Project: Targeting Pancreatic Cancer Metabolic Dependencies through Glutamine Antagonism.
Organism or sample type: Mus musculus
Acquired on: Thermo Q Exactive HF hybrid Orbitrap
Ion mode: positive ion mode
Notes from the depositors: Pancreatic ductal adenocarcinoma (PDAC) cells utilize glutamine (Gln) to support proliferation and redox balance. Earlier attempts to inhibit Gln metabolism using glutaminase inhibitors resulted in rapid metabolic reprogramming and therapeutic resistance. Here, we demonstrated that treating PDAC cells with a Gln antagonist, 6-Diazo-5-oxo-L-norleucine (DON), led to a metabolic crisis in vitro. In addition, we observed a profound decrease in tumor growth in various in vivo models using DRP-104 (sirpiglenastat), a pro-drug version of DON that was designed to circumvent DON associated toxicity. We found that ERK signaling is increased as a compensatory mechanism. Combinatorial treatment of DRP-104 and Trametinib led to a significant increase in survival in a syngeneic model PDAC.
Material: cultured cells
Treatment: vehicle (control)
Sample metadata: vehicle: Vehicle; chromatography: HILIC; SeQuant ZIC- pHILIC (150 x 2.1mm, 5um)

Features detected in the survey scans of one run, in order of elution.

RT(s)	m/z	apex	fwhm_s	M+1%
412	107.049	1.0e5	20	-
412	190.086	8.7e4	15	-
412	166.047	7.3e4	15	-
412	120.057	7.2e4	16	-
412	78.091	6.5e4	12	-
412	78.046	5.7e4	15	-
412	174.107	5.3e4	12	-
412	78.076	5.1e4	22	-
412	121.953	4.5e4	15	-
412	78.090	4.4e4	22	-
412	180.102	3.0e4	44	-
413	78.058	1.1e5	9	-
413	144.065	9.1e4	35	-
413	137.103	9.0e4	8	-
413	176.155	7.4e4	14	-
413	129.131	6.1e4	20	-
413	121.994	6.0e4	15	-
413	311.147	5.6e4	11	-
413	125.071	5.5e4	55	-
413	198.123	3.9e4	24	-
413	216.859	3.6e4	12	-
413	122.016	3.6e4	14	-
414	140.079	1.4e5	17	-
414	78.093	8.5e4	11	-
414	531.406	5.0e4	83	-
414	122.002	5.0e4	17	-
414	214.101	4.9e4	14	-
414	656.251	4.7e4	45	-
414	129.066	4.2e4	67	-
414	110.073	3.9e4	8	-
414	798.538	3.0e4	43	-
416	78.080	1.7e5	8	-
416	78.069	1.7e5	9	-
416	114.055	1.6e5	27	-
416	631.801	8.0e4	17	-
416	137.025	7.2e4	13	-
416	212.827	6.7e4	36	-
416	330.059	6.6e4	18	-
416	122.027	6.3e4	18	-
416	78.075	6.3e4	9	-
416	781.552	4.8e4	23	-
416	120.066	4.7e4	30	-
416	160.025	4.5e4	15	-
416	241.992	4.5e4	16	-
416	78.035	4.0e4	8	-
416	79.042	3.5e4	45	-
416	211.369	3.3e4	13	-
416	198.185	3.2e4	17	-
417	121.961	1.9e5	6	-
417	78.058	1.9e5	8	-
417	122.005	1.7e5	10	-
417	122.006	1.5e5	10	-
417	487.933	1.3e5	12	-
417	760.618	1.2e5	23	-
417	136.668	9.8e4	14	-
417	162.076	9.4e4	29	-
417	137.425	8.7e4	13	-
417	78.092	6.3e4	25	-
417	401.249	5.3e4	22	-
417	488.119	4.6e4	22	-
417	100.112	4.0e4	35	-
417	487.764	3.8e4	43	-
417	768.551	3.0e4	14	-
418	212.040	1.4e5	9	-
418	94.040	8.8e4	18	-
418	78.047	6.7e4	13	-
418	121.995	6.4e4	18	-
418	129.139	4.5e4	16	-
418	122.017	4.2e4	9	-
418	837.616	3.0e4	58	-
420	121.963	1.7e5	12	-
420	78.082	1.6e5	14	-
420	78.071	1.4e5	5	-
420	78.060	1.3e5	8	-
420	78.084	7.3e4	11	-
420	300.289	7.1e4	49	-
420	181.009	6.5e4	15	-
420	766.570	5.8e4	38	-
420	122.028	5.7e4	24	-
420	289.640	5.5e4	43	-
420	141.138	5.2e4	14	-
420	130.086	4.9e4	17	-
421	273.083	1.8e5	15	15
421	136.667	1.7e5	16	30
421	122.008	1.6e5	5	-
421	136.987	1.6e5	9	-
421	137.426	1.5e5	15	-
421	136.698	1.1e5	18	-
421	137.394	9.8e4	19	-
421	200.054	6.5e4	20	-
421	228.093	5.1e4	17	-
421	121.941	4.8e4	7	-
421	137.159	4.4e4	20	-
421	140.010	3.8e4	18	-
422	78.081	1.8e5	11	-
422	213.123	1.8e5	159	-
422	122.007	1.7e5	14	-
422	137.019	1.6e5	6	-
422	487.942	1.3e5	12	-
422	178.072	1.1e5	16	-
422	370.114	9.1e4	23	-
422	137.069	6.5e4	15	-
422	754.533	5.2e4	71	51
422	121.986	5.2e4	26	-
422	78.035	4.3e4	28	-
422	78.087	4.0e4	16	-
422	116.071	3.4e4	20	-
422	138.078	3.1e4	10	-
422	212.127	3.0e4	10	-
423	78.070	1.3e5	12	-
423	816.643	1.2e5	63	-
423	137.062	1.0e5	14	-
423	205.118	9.2e4	19	-
423	137.064	8.7e4	16	-
423	137.029	6.6e4	10	-
423	78.048	6.4e4	20	-
423	136.983	4.7e4	20	-
423	137.108	4.5e4	16	-
424	239.994	7.6e4	20	-
424	78.093	6.4e4	9	-
424	137.066	5.8e4	19	-
424	102.055	3.2e4	11	-
424	488.125	3.1e4	28	-
424	126.102	3.0e4	20	-
426	78.059	1.5e5	10	-
426	78.081	1.3e5	5	-
426	136.988	1.2e5	19	-
426	231.134	1.2e5	255	-
426	86.061	9.0e4	46	-
426	362.085	7.4e4	14	-
426	240.108	7.2e4	19	-
426	740.554	5.5e4	29	-
426	268.103	4.0e4	44	-
426	127.073	3.5e4	32	-
426	203.102	3.3e4	19	-
426	256.263	3.2e4	15	-
427	88.076	1.2e5	29	-
427	236.072	9.0e4	29	-
427	312.127	5.4e4	11	-
427	835.663	3.8e4	43	-
427	256.299	3.3e4	36	-
428	78.060	1.3e5	5	-
428	78.071	1.1e5	7	-
428	246.144	7.1e4	24	-
428	730.573	4.5e4	17	-
429	121.963	1.3e5	9	-
429	74.061	3.3e4	20	-
429	148.060	3.3e4	15	-
429	202.180	3.1e4	35	-
429	170.117	3.1e4	13	-
431	121.987	1.3e5	5	-
431	121.942	3.0e4	6	-
432	268.140	1.8e5	11	-
432	81.045	9.3e4	40	-
432	121.965	9.2e4	5	-
432	78.061	8.5e4	7	-
432	78.072	7.3e4	6	-
433	275.157	1.0e5	11	-
433	212.206	6.0e4	44	-
433	96.064	5.1e4	59	-
433	838.629	3.5e4	25	-
433	279.158	3.2e4	23	-
434	228.098	9.6e4	19	-
436	251.054	4.2e4	32	-
436	310.258	4.1e4	76	-
437	78.059	1.1e5	19	-
438	174.076	1.1e5	19	-
438	78.082	1.1e5	10	-
438	124.087	7.3e4	51	-
438	211.984	6.2e4	16	-
438	183.088	6.1e4	15	-
438	758.602	5.3e4	45	-
438	487.940	5.1e4	14	-
440	212.151	1.8e5	28	9
440	122.007	1.1e5	9	-
440	88.076	9.1e4	23	-
440	132.074	5.9e4	18	-
440	212.766	4.3e4	78	-
440	211.368	3.7e4	12	-
440	86.111	3.5e4	15	-
440	461.137	3.1e4	22	-
441	78.070	1.1e5	15	-
441	192.065	8.6e4	12	-
441	211.366	7.5e4	11	-
441	212.827	6.7e4	13	-
441	144.102	6.4e4	22	-
441	94.066	5.2e4	15	-
441	139.148	4.9e4	17	-
441	422.183	3.7e4	14	-
441	227.113	3.4e4	25	-
441	514.311	3.3e4	17	-
441	122.071	3.2e4	8	-
441	140.125	3.2e4	14	-
442	209.092	2.2e5	17	-
442	91.107	2.0e5	14	-
442	192.066	9.1e4	14	-
442	239.102	7.1e4	18	-
442	217.068	4.4e4	11	-
443	121.963	1.1e5	17	-
443	136.076	5.8e4	25	-
